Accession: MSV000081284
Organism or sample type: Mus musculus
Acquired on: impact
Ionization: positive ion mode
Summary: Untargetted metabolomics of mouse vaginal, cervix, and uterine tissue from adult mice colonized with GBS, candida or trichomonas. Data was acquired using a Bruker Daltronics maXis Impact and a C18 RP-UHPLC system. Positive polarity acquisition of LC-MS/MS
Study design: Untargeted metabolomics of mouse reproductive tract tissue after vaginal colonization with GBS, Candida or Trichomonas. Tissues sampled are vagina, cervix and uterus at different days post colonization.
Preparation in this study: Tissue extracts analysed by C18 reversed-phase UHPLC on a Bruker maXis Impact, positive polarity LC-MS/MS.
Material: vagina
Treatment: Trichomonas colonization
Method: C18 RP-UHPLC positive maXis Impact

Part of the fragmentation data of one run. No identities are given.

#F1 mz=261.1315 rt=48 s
  70.0639 : 6%
  95.0862 : 5%
  99.0445 : 6%
  127.0780 : 4%
  144.0786 : 8%
  149.0684 : 5%
  158.0890 : 4%
  167.0670 : 5%
  171.0350 : 8%
  175.0892 : 4%
  189.0504 : 4%
  207.0554 : 7%
  244.1017 : 5%
  261.1310 : 100%

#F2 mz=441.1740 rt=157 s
  185.0420 : 5%
  204.0749 : 3%
  229.0738 : 3%
  241.1412 : 4%
  243.0532 : 3%
  251.1241 : 4%
  252.1290 : 5%
  253.1046 : 4%
  255.1210 : 5%
  259.0779 : 3%
  261.0642 : 4%
  426.1579 : 3%
  439.2426 : 3%
  441.1742 : 100%

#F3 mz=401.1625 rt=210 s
  167.0714 : 11%
  211.0958 : 100%
  212.0994 : 12%
  217.0873 : 10%
  229.0939 : 8%
  247.1028 : 7%
  249.0946 : 6%
  315.0874 : 7%
  330.1123 : 6%
  355.1692 : 4%
  383.1636 : 9%
  399.1967 : 6%

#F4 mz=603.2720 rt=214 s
  180.1039 : 19%
  181.0513 : 98%
  185.0821 : 42%
  209.0815 : 15%
  255.0885 : 54%
  267.1605 : 25%
  291.1704 : 17%
  307.1540 : 100%
  309.1727 : 25%
  317.1011 : 29%
  319.1562 : 22%
  321.1690 : 26%
  331.1666 : 58%
  601.2837 : 17%

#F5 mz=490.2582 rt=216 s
  180.1034 : 6%
  185.1046 : 8%
  307.1521 : 6%
  315.1359 : 8%
  333.1474 : 100%
  334.1500 : 22%
  488.3402 : 10%

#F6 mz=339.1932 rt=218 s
  126.0929 : 5%
  136.0768 : 34%
  164.0719 : 100%
  165.0754 : 7%
  182.0827 : 19%

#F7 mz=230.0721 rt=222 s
  77.0394 : 5%
  95.0499 : 7%
  105.0344 : 100%
  106.0378 : 7%
  149.0610 : 77%
  150.0640 : 7%
  160.9921 : 5%
  179.0035 : 10%
  197.0136 : 17%
  215.0246 : 22%

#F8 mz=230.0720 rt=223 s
  77.0394 : 5%
  95.0506 : 7%
  105.0346 : 100%
  106.0381 : 9%
  149.0607 : 78%
  150.0645 : 9%
  179.0026 : 6%
  197.0138 : 9%
  215.0247 : 12%

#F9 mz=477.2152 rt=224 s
  199.0772 : 16%
  211.0769 : 23%
  213.0926 : 10%
  223.0772 : 31%
  224.0810 : 6%
  225.0931 : 11%
  237.0932 : 39%
  238.0972 : 11%
  251.1082 : 16%
  261.1293 : 20%
  279.1405 : 100%
  280.1440 : 24%
  297.1512 : 91%
  298.1549 : 20%

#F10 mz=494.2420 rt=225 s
  151.0405 : 25%
  199.0766 : 10%
  211.0778 : 16%
  213.0932 : 9%
  223.0773 : 24%
  225.0924 : 10%
  237.0933 : 33%
  238.0973 : 7%
  251.1093 : 15%
  261.1291 : 15%
  279.1404 : 99%
  280.1440 : 23%
  297.1512 : 100%
  298.1539 : 23%

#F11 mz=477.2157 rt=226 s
  199.0779 : 17%
  211.0768 : 26%
  213.0931 : 10%
  223.0775 : 33%
  225.0930 : 12%
  237.0929 : 38%
  238.0978 : 10%
  251.1086 : 15%
  261.1296 : 19%
  267.1221 : 15%
  279.1403 : 100%
  280.1435 : 20%
  297.1511 : 87%
  298.1549 : 18%

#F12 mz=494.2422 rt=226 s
  151.0404 : 65%
  211.0776 : 21%
  223.0754 : 19%
  237.0935 : 31%
  251.1641 : 29%
  261.1292 : 23%
  267.1227 : 41%
  267.1581 : 18%
  279.1402 : 100%
  280.1439 : 22%
  297.1507 : 81%
  301.0978 : 22%
  491.2733 : 19%
  492.2648 : 29%
